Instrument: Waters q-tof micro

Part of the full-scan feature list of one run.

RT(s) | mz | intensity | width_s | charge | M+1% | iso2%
541 | 991.962 | 1.5e3 | 1 | - | - | -
541 | 910.843 | 1.4e3 | 2 | - | - | -
541 | 1119.006 | 7.4e3 | 3 | 1 | 83 | 41
541 | 877.719 | 4.5e3 | 3 | 1 | 62 | 19
541 | 1145.021 | 4.0e3 | 3 | 1 | 92 | -
541 | 1097.945 | 2.5e3 | 3 | 1 | 75 | 36
541 | 1124.971 | 2.3e3 | 2 | 1 | 35 | -
542 | 1092.988 | 7.2e3 | 4 | - | - | -
542 | 1040.958 | 6.0e3 | 4 | - | - | -
542 | 908.829 | 3.5e3 | 2 | - | - | -
542 | 1094.998 | 3.1e3 | 3 | - | - | -
542 | 1124.951 | 2.1e3 | 3 | 1 | 39 | -
542 | 1139.931 | 1.5e3 | 4 | - | - | -
542 | 1029.955 | 4.5e3 | 4 | 1 | 75 | -
542 | 909.819 | 2.7e3 | 3 | 1 | 69 | 35
542 | 830.779 | 2.1e3 | 2 | 1 | 76 | -
542 | 1087.902 | 1.4e3 | 9 | - | - | -
542 | 960.822 | 1.4e3 | 4 | - | - | -
542 | 1066.974 | 6.1e3 | 3 | - | - | -
542 | 908.816 | 2.8e3 | 3 | - | - | -
542 | 1068.982 | 2.3e3 | 3 | - | - | -
542 | 1113.912 | 1.5e3 | 3 | - | - | -
542 | 1009.856 | 9.0e3 | 4 | 1 | 62 | 33
542 | 905.740 | 1.9e3 | 2 | - | - | -
542 | 1113.930 | 1.9e3 | 3 | - | - | -
542 | 887.767 | 7.5e3 | 4 | 1 | 58 | 19
542 | 1123.961 | 3.1e3 | 4 | - | - | -
542 | 1046.917 | 1.7e3 | 5 | - | - | -
543 | 1067.978 | 4.8e3 | 4 | - | - | -
543 | 903.735 | 5.8e3 | 3 | 1 | 69 | -
543 | 1071.926 | 1.9e3 | 3 | 1 | 88 | -
543 | 1172.034 | 1.5e3 | 6 | - | - | -
543 | 186.222 | 1.7e3 | 19 | - | - | -
543 | 968.870 | 7.9e3 | 4 | 1 | 39 | -
543 | 1003.939 | 3.5e3 | 6 | - | - | -
544 | 967.867 | 1.2e4 | 4 | - | - | -
544 | 983.841 | 9.2e3 | 3 | 1 | 68 | 33
544 | 1004.941 | 3.1e3 | 3 | - | - | -
544 | 326.377 | 1.5e3 | 13 | - | - | -
545 | 1016.960 | 1.9e3 | 2 | - | - | -
545 | 936.897 | 1.2e4 | 2 | 1 | 61 | 20
545 | 957.826 | 4.3e3 | 2 | - | - | -
545 | 941.850 | 4.1e3 | 3 | 1 | 65 | 28
545 | 977.926 | 2.3e3 | 3 | 1 | 63 | -
545 | 195.123 | 1.6e3 | 16 | - | - | -
546 | 1120.005 | 1.4e3 | 3 | - | - | -
546 | 1016.936 | 1.4e3 | 2 | - | - | -
546 | 1028.955 | 1.7e3 | 2 | - | - | -
546 | 994.877 | 1.7e3 | 2 | - | - | -
547 | 1007.890 | 1.4e3 | 2 | - | - | -
547 | 1092.995 | 1.4e3 | 3 | - | - | -
548 | 1002.939 | 2.3e3 | 5 | - | - | -
549 | 976.929 | 3.4e3 | 4 | - | - | -
550 | 941.832 | 1.7e3 | 2 | 1 | 67 | -
550 | 976.913 | 2.0e3 | 3 | - | - | -
550 | 1066.973 | 1.6e3 | 2 | - | - | -
550 | 1023.873 | 1.6e3 | 5 | - | - | -
550 | 920.901 | 2.5e3 | 3 | 1 | 76 | -
550 | 977.928 | 3.8e3 | 3 | - | - | -
550 | 979.940 | 1.8e3 | 2 | - | - | -
550 | 993.940 | 1.4e3 | 4 | - | - | -
550 | 1141.957 | 1.5e3 | 3 | - | - | -
551 | 1141.942 | 2.1e3 | 3 | - | - | -
551 | 894.888 | 2.0e3 | 2 | - | - | -
551 | 1167.963 | 1.9e3 | 4 | 1 | 65 | -
551 | 978.938 | 3.4e3 | 2 | - | - | -
551 | 1063.907 | 2.9e3 | 3 | 1 | 75 | -
551 | 1173.055 | 2.3e3 | 6 | - | - | -
551 | 1151.991 | 1.7e3 | 3 | 1 | 92 | -
551 | 1147.037 | 5.0e3 | 5 | 1 | 88 | -
551 | 1047.929 | 3.8e3 | 4 | 1 | 78 | -
551 | 1126.988 | 1.9e3 | 4 | 1 | 47 | -
551 | 1142.956 | 1.9e3 | 3 | 1 | 42 | -
551 | 1042.975 | 1.1e4 | 4 | 1 | 86 | 35
551 | 1121.021 | 7.4e3 | 5 | 1 | 75 | 39
551 | 1073.942 | 2.4e3 | 4 | 1 | 106 | 57
551 | 1115.932 | 2.3e3 | 4 | - | - | -
551 | 1089.928 | 1.4e3 | 4 | - | - | -
552 | 1099.962 | 2.8e3 | 4 | - | - | -
552 | 1125.975 | 2.3e3 | 5 | - | - | -
552 | 1174.053 | 2.1e3 | 5 | - | - | -
552 | 1068.990 | 7.1e3 | 5 | 1 | 76 | 40
552 | 1037.890 | 5.2e3 | 5 | 1 | 78 | 36
552 | 1045.986 | 1.7e3 | 3 | - | - | -
553 | 1021.914 | 7.6e3 | 4 | 1 | 80 | -
553 | 1095.006 | 7.1e3 | 4 | 1 | 83 | 45
553 | 867.793 | 2.9e3 | 3 | - | - | -
553 | 1074.934 | 2.6e3 | 4 | - | - | -
553 | 905.751 | 9.5e3 | 3 | - | - | -
553 | 907.759 | 3.0e3 | 3 | 1 | 33 | -
553 | 925.845 | 1.6e3 | 2 | 1 | 71 | -
553 | 858.807 | 1.1e4 | 2 | 1 | 69 | 21
553 | 1057.990 | 2.5e3 | 6 | 1 | 89 | -
553 | 868.800 | 2.4e3 | 2 | - | - | -
553 | 863.761 | 2.2e3 | 3 | 1 | 81 | -
553 | 1023.924 | 2.1e3 | 4 | 1 | 35 | -
553 | 1145.024 | 1.8e3 | 3 | 1 | 76 | -
553 | 936.857 | 3.2e3 | 2 | - | - | -
553 | 879.733 | 1.6e3 | 3 | 1 | 83 | -
553 | 161.132 | 1.4e3 | 3 | - | - | -
554 | 906.756 | 6.8e3 | 3 | - | - | -
554 | 780.759 | 5.2e3 | 2 | 1 | 55 | -
554 | 1118.998 | 2.1e3 | 1 | 1 | 60 | -
554 | 893.810 | 2.5e3 | 2 | 1 | 71 | 29
554 | 1019.967 | 2.5e3 | 3 | 1 | 21 | -
554 | 915.793 | 1.1e4 | 3 | 1 | 63 | 25
554 | 937.856 | 2.6e3 | 4 | 1 | 92 | 45
554 | 1031.965 | 2.7e3 | 1 | 1 | 86 | -
554 | 931.769 | 8.0e3 | 3 | 1 | 67 | 37
555 | 995.899 | 1.0e4 | 3 | 1 | 64 | 25
555 | 936.845 | 1.5e3 | 2 | - | - | -
555 | 1011.873 | 7.1e3 | 3 | 1 | 73 | 31
555 | 1031.973 | 3.8e3 | 3 | - | - | -
555 | 966.930 | 3.2e3 | 3 | - | - | -
556 | 969.883 | 5.6e3 | 3 | 1 | 67 | 29
556 | 1084.009 | 1.4e3 | 1 | - | - | -
556 | 1056.993 | 2.1e3 | 4 | - | - | -
556 | 1005.955 | 1.7e3 | 6 | 1 | 81 | -
556 | 985.859 | 3.9e3 | 2 | 1 | 81 | -
556 | 1056.980 | 1.7e3 | 4 | - | - | -
556 | 1096.031 | 1.4e3 | 2 | - | - | -
556 | 288.926 | 1.4e3 | 2 | - | - | -
557 | 664.457 | 2.6e3 | 18 | - | - | -
557 | 430.913 | 1.5e3 | 28 | - | - | -
557 | 1122.026 | 2.4e3 | 4 | - | - | -
557 | 1030.974 | 2.5e3 | 3 | - | - | -
557 | 1004.954 | 1.5e3 | 2 | - | - | -
559 | 948.932 | 1.5e3 | 3 | - | - | -
560 | 1154.006 | 1.5e3 | 4 | - | - | -
560 | 722.512 | 2.3e3 | 23 | - | - | -
560 | 1169.982 | 1.9e3 | 5 | 1 | 61 | -
561 | 1127.996 | 2.2e3 | 5 | 1 | 92 | 34
561 | 179.035 | 2.1e3 | 22 | - | - | -
561 | 1101.976 | 3.3e3 | 5 | 1 | 80 | 32
561 | 1155.017 | 1.4e3 | 2 | - | - | -
561 | 1144.964 | 1.4e3 | 4 | 1 | 53 | -
561 | 1091.937 | 5.3e3 | 4 | 1 | 87 | 48
561 | 1175.065 | 2.1e3 | 8 | - | - | -
561 | 1076.963 | 4.3e3 | 4 | 1 | 43 | -
561 | 1117.950 | 3.2e3 | 4 | 1 | 92 | -
561 | 1112.035 | 1.7e3 | 5 | 1 | 83 | -
561 | 1097.023 | 8.8e3 | 5 | 1 | 81 | 43
562 | 1123.037 | 5.7e3 | 5 | 1 | 81 | -
562 | 1065.922 | 5.6e3 | 3 | - | - | -
562 | 1143.969 | 2.2e3 | 4 | - | - | -
562 | 922.918 | 1.7e3 | 2 | 1 | 40 | -
562 | 1067.922 | 2.3e3 | 3 | - | - | -
562 | 1075.960 | 6.3e3 | 4 | - | - | -
562 | 1049.946 | 7.2e3 | 3 | 1 | 79 | 35
562 | 1066.923 | 4.1e3 | 3 | - | - | -
562 | 1087.021 | 1.7e3 | 6 | - | - | -
563 | 960.812 | 2.0e3 | 1 | - | - | -
563 | 1173.056 | 1.5e3 | 2 | 1 | 68 | -
563 | 1023.930 | 4.6e3 | 4 | 1 | 84 | -
563 | 1039.904 | 3.3e3 | 4 | 1 | 77 | 37
564 | 1147.036 | 1.5e3 | 3 | 1 | 66 | -
564 | 933.784 | 8.3e3 | 3 | 1 | 75 | 37
564 | 891.795 | 5.6e3 | 3 | 1 | 54 | 30
564 | 1149.056 | 4.4e3 | 5 | 1 | 74 | -
564 | 869.812 | 1.5e3 | 2 | 1 | 72 | -
564 | 430.916 | 1.5e3 | 7 | - | - | -
564 | 917.809 | 9.4e3 | 2 | 1 | 71 | 26
564 | 895.828 | 2.8e3 | 3 | 1 | 70 | 25
564 | 1154.013 | 1.6e3 | 2 | - | - | -
564 | 1025.941 | 1.4e3 | 3 | - | - | -
564 | 860.825 | 6.5e3 | 2 | 1 | 62 | -
564 | 907.769 | 4.6e3 | 3 | 1 | 81 | 27
564 | 953.882 | 1.4e3 | 3 | 1 | 63 | -
565 | 960.803 | 3.0e3 | 3 | - | - | -
565 | 1127.995 | 1.7e3 | 4 | - | - | -
565 | 195.123 | 1.6e3 | 16 | - | - | -
565 | 943.825 | 4.4e3 | 2 | 1 | 77 | -
565 | 959.798 | 3.9e3 | 3 | - | - | -
565 | 808.793 | 2.8e3 | 3 | 1 | 76 | -
565 | 722.512 | 2.2e3 | 2 | - | - | -
565 | 992.958 | 9.4e3 | 2 | 1 | 68 | 26
565 | 997.916 | 3.1e3 | 3 | 1 | 56 | 26
565 | 961.805 | 1.9e3 | 2 | 1 | 33 | -
565 | 1176.068 | 1.7e3 | 8 | - | - | -
566 | 1085.024 | 2.7e3 | 4 | 1 | 108 | -
566 | 1013.892 | 2.1e3 | 2 | 1 | 65 | -
566 | 1059.011 | 3.3e3 | 4 | 1 | 95 | 48
566 | 1063.961 | 1.7e3 | 3 | 1 | 67 | 44
567 | 722.503 | 1.4e3 | 3 | - | - | -
567 | 1032.985 | 2.3e3 | 2 | 1 | 61 | -
568 | 301.142 | 1.8e3 | 16 | - | - | -
568 | 383.368 | 1.4e3 | 2 | - | - | -
569 | 1106.032 | 1.4e3 | 1 | 1 | 65 | -
569 | 362.928 | 1.8e3 | 15 | - | - | -
569 | 1145.982 | 2.2e3 | 4 | - | - | -
569 | 1131.032 | 2.1e3 | 2 | - | - | -
569 | 288.925 | 1.6e3 | 3 | - | - | -
570 | 1125.054 | 6.5e3 | 4 | 1 | 88 | 44
570 | 1151.072 | 2.7e3 | 8 | - | - | -
570 | 1130.010 | 2.7e3 | 5 | - | - | -
570 | 1103.995 | 6.7e3 | 3 | 1 | 75 | 39
570 | 1119.969 | 6.6e3 | 3 | 1 | 75 | 30
570 | 1140.067 | 2.3e3 | 2 | 1 | 76 | -
570 | 1146.984 | 1.9e3 | 5 | 1 | 51 | -
571 | 1093.953 | 7.6e3 | 4 | 1 | 80 | 41
